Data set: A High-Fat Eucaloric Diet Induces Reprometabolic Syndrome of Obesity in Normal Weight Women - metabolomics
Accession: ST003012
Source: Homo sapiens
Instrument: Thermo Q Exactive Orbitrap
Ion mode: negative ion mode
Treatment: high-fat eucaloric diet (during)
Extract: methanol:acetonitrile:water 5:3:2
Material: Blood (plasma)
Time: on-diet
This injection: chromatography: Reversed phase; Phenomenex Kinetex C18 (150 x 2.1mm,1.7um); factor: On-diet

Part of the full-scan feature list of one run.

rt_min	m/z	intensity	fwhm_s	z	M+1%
0.49	284.033	2.6e6	3	1	10
0.49	174.497	2.4e6	3	2	20
0.49	258.016	2.0e6	3	1	8
0.49	302.006	1.6e6	3	-	-
0.49	114.055	1.5e6	1	-	-
0.49	503.036	1.5e6	2	2	62
0.49	338.017	1.4e6	2	2	21
0.49	352.997	1.4e6	4	-	-
0.49	679.038	9.5e5	2	1	27
0.49	494.551	8.3e5	1	-	-
0.49	183.516	8.1e5	2	-	-
0.49	668.055	5.9e5	1	2	85
0.49	262.076	5.4e5	4	-	-
0.49	172.008	5.0e5	3	-	-
0.49	130.032	4.7e5	3	-	-
0.51	165.013	8.2e6	3	2	10
0.51	132.029	4.3e6	2	-	-
0.51	621.122	3.0e6	3	1	24
0.51	319.008	2.1e6	3	1	8
0.51	353.011	1.9e6	4	1	17
0.51	86.023	1.5e6	3	-	-
0.51	333.024	1.4e6	3	1	14
0.51	583.175	1.3e6	2	1	25
0.51	331.036	1.0e6	3	-	-
0.51	166.509	9.4e5	3	-	-
0.51	639.095	8.6e5	4	1	65
0.51	660.072	5.9e5	3	-	-
0.51	165.509	5.1e5	3	-	-
0.51	289.996	4.3e5	3	-	-
0.51	291.084	3.0e8	3	1	11
0.51	145.037	9.0e7	2	1	2
0.51	156.022	6.0e7	2	2	16
0.51	123.042	2.4e7	2	1	1
0.51	96.959	1.7e7	2	-	-
0.51	145.539	9.9e6	2	1	2
0.51	389.051	7.7e6	2	1	11
0.51	261.073	5.7e6	3	-	-
0.51	143.081	5.2e6	2	1	7
0.51	233.078	3.9e6	5	1	8
0.51	114.055	3.7e6	2	1	5
